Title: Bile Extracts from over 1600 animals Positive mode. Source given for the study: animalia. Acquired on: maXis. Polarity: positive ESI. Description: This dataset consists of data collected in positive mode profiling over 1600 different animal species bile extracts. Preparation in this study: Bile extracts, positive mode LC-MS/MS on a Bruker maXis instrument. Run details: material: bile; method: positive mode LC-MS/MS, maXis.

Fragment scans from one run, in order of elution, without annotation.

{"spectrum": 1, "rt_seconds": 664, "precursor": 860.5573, "mz_array": [158.9619, 159.9728, 173.1352, 226.8895, 226.9527, 227.9497, 270.9731, 315.0057, 632.5723, 656.5963, 657.5913, 660.6116, 725.5588, 857.7396], "intensity_array": [80, 4, 4, 7, 100, 9, 5, 4, 5, 23, 14, 5, 8, 5]}

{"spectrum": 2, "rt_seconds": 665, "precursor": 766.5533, "mz_array": [158.9655, 176.0702, 226.9490, 270.9768, 321.1499, 421.2324, 455.3167, 630.4291, 630.4583, 630.5818, 631.5814, 632.5600, 632.6009, 633.5768], "intensity_array": [10, 5, 36, 6, 4, 8, 5, 6, 6, 100, 51, 9, 8, 4]}

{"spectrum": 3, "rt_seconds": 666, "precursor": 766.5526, "mz_array": [146.9794, 158.9641, 184.0746, 226.9519, 294.9318, 362.9213, 421.2345, 422.2408, 630.4521, 630.5803, 631.4641, 631.5834, 632.4793, 632.6031], "intensity_array": [6, 17, 3, 30, 4, 9, 9, 5, 4, 100, 7, 50, 4, 8]}

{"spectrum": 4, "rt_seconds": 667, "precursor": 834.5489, "mz_array": [146.9815, 158.9343, 158.9639, 226.9507, 329.2437, 354.8931, 356.0765, 362.9099, 362.9275, 430.9056, 630.5822, 631.5303, 631.5898, 703.5561], "intensity_array": [4, 5, 75, 100, 6, 5, 4, 14, 15, 9, 21, 5, 11, 5]}

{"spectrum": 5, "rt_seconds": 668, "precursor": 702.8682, "mz_array": [135.0010, 158.9645, 184.0734, 185.0808, 226.9507, 227.9480, 228.9520, 294.9388, 362.8936, 362.9239, 430.9109, 631.5757, 632.5757, 699.5891], "intensity_array": [2, 24, 7, 3, 100, 7, 5, 7, 5, 5, 3, 10, 12, 2]}

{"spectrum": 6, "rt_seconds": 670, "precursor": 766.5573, "mz_array": [158.9666, 167.0622, 226.9518, 244.9800, 270.9898, 321.1351, 362.9263, 421.2388, 630.5858, 631.4895, 631.5804, 632.5777, 763.1782, 764.1774], "intensity_array": [17, 9, 99, 8, 8, 9, 11, 22, 100, 12, 40, 14, 14, 34]}

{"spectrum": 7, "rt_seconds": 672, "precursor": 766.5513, "mz_array": [135.0042, 158.9664, 226.9486, 294.9338, 321.1436, 362.9217, 421.2420, 422.2262, 430.9187, 630.5776, 631.5945, 632.6032, 763.1870, 764.1747], "intensity_array": [10, 24, 94, 17, 7, 20, 13, 8, 13, 100, 32, 11, 16, 17]}

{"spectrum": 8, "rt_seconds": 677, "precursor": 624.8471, "mz_array": [135.0040, 158.9660, 200.9525, 216.9203, 218.9221, 226.9505, 227.9610, 270.9781, 321.1424, 421.2334, 540.0056, 621.9109, 622.0279, 623.0180], "intensity_array": [13, 18, 7, 19, 9, 29, 5, 10, 4, 31, 10, 5, 100, 16]}

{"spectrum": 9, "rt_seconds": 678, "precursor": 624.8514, "mz_array": [158.9632, 216.9196, 226.9518, 264.2627, 270.9822, 284.9487, 332.9167, 421.2299, 422.2284, 540.0022, 558.0162, 621.9016, 622.0242, 623.0298], "intensity_array": [10, 15, 28, 12, 6, 4, 4, 33, 7, 5, 4, 9, 100, 25]}

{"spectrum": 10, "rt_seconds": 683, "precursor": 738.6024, "mz_array": [226.9538, 270.9816, 421.2394, 670.6119, 671.6119, 672.6151, 674.6036], "intensity_array": [4, 2, 3, 100, 44, 11, 2]}

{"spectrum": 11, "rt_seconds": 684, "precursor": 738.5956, "mz_array": [226.9462, 421.2271, 670.4650, 670.6080, 671.4648, 671.6132, 672.6192], "intensity_array": [2, 3, 4, 100, 3, 45, 12]}

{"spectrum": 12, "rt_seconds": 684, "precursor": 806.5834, "mz_array": [226.9522, 670.6094, 671.4241, 671.4924, 671.6097, 672.6214, 673.6168, 749.5159], "intensity_array": [3, 100, 2, 3, 48, 11, 3, 2]}

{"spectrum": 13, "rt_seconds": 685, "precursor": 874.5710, "mz_array": [158.9636, 159.9564, 226.9493, 227.9527, 228.9538, 240.9720, 270.9751, 670.4612, 670.6042, 671.6157, 672.6168], "intensity_array": [93, 3, 100, 4, 2, 2, 3, 4, 31, 12, 6]}

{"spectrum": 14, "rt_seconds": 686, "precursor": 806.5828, "mz_array": [670.3887, 670.6060, 671.6141, 672.6171], "intensity_array": [2, 100, 53, 12]}

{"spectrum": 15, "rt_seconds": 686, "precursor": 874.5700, "mz_array": [158.9622, 159.9647, 226.8955, 226.9485, 227.9531, 670.6082, 671.6048, 672.6097], "intensity_array": [100, 2, 3, 92, 2, 28, 12, 2]}

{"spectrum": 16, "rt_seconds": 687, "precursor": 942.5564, "mz_array": [158.9647, 226.9500, 227.9544, 228.9442, 294.9402, 670.5170, 670.6060, 671.6022], "intensity_array": [30, 100, 3, 4, 9, 3, 16, 5]}

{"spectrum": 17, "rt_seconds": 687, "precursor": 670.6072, "mz_array": [670.3247, 670.6061], "intensity_array": [1, 100]}

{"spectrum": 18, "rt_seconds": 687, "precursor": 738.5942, "mz_array": [670.6054, 671.6105, 672.6132], "intensity_array": [100, 46, 12]}

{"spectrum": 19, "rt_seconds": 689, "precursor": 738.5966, "mz_array": [670.6086, 671.6119, 672.6146], "intensity_array": [100, 45, 11]}

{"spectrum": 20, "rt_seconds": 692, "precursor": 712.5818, "mz_array": [644.3715, 644.5939, 645.4324, 645.5984, 646.6026], "intensity_array": [3, 100, 2, 45, 12]}

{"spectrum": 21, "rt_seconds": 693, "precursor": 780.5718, "mz_array": [135.0022, 146.9820, 184.0734, 644.3929, 644.4315, 644.5947, 645.5905, 646.5809, 647.5699], "intensity_array": [2, 2, 5, 3, 4, 100, 41, 10, 3]}

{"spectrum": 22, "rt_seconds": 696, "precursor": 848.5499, "mz_array": [158.9641, 198.1301, 203.0646, 204.0651, 226.9529, 227.9539, 259.1313, 644.5162, 644.5864, 645.6025, 646.6121, 670.4406, 670.5950, 721.4229], "intensity_array": [100, 5, 4, 4, 95, 6, 3, 5, 25, 26, 4, 4, 3, 3]}

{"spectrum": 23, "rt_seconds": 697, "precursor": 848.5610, "mz_array": [158.9609, 202.1730, 226.9511, 227.9553, 421.2067, 421.2446, 421.3559, 563.3843, 644.5893, 645.5660, 645.5991, 646.5593, 646.6116, 733.5508], "intensity_array": [89, 3, 100, 5, 3, 3, 3, 3, 28, 10, 13, 3, 5, 3]}

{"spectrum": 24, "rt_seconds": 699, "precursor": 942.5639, "mz_array": [158.9636, 226.9511, 227.9473, 228.9489, 294.9341, 670.5245, 670.6126, 671.6189], "intensity_array": [29, 100, 2, 2, 13, 3, 18, 10]}

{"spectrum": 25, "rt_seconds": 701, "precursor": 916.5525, "mz_array": [158.9667, 226.8713, 226.9509, 227.9547, 228.9514, 294.9415, 644.5919, 645.5869, 645.6192, 646.6047, 780.5480], "intensity_array": [36, 2, 100, 3, 2, 13, 12, 4, 3, 3, 3]}

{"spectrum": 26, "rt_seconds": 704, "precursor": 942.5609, "mz_array": [146.9795, 158.9291, 158.9651, 226.9501, 256.9590, 294.9129, 294.9399, 296.9378, 540.8300, 670.5208, 670.5951, 671.5540, 671.6121, 807.5267], "intensity_array": [4, 6, 33, 100, 3, 4, 12, 2, 3, 3, 15, 6, 5, 3]}

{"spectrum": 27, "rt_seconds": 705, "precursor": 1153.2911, "mz_array": [226.9559, 299.0507, 355.0176, 355.0623, 357.0712, 359.0263, 362.9397, 373.0664, 406.9454, 429.0965, 430.0923, 430.8950, 1151.2822, 1153.2800], "intensity_array": [19, 6, 7, 7, 7, 11, 8, 8, 6, 8, 6, 7, 79, 100]}

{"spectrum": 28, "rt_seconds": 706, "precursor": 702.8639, "mz_array": [158.9274, 158.9642, 184.0730, 226.9491, 294.9319, 362.9304, 363.9218, 430.9074, 699.5572, 700.5953, 700.6497], "intensity_array": [2, 31, 15, 100, 5, 5, 3, 3, 2, 2, 2]}

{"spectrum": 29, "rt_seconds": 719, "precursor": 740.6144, "mz_array": [200.9512, 226.9540, 264.2651, 269.0023, 270.9871, 670.5624, 670.6245, 671.6121, 672.4954, 672.6204, 673.5751, 673.6361, 674.6204, 737.6258], "intensity_array": [8, 17, 6, 6, 5, 8, 16, 11, 10, 100, 13, 44, 10, 10]}

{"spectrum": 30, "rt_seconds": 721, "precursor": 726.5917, "mz_array": [158.9635, 184.0716, 216.9112, 226.9492, 421.2301, 542.4954, 543.4532, 658.6008, 659.5670, 659.6132, 660.5659, 660.6108, 685.4177, 686.4416], "intensity_array": [8, 11, 7, 15, 7, 12, 7, 100, 20, 51, 14, 18, 18, 10]}
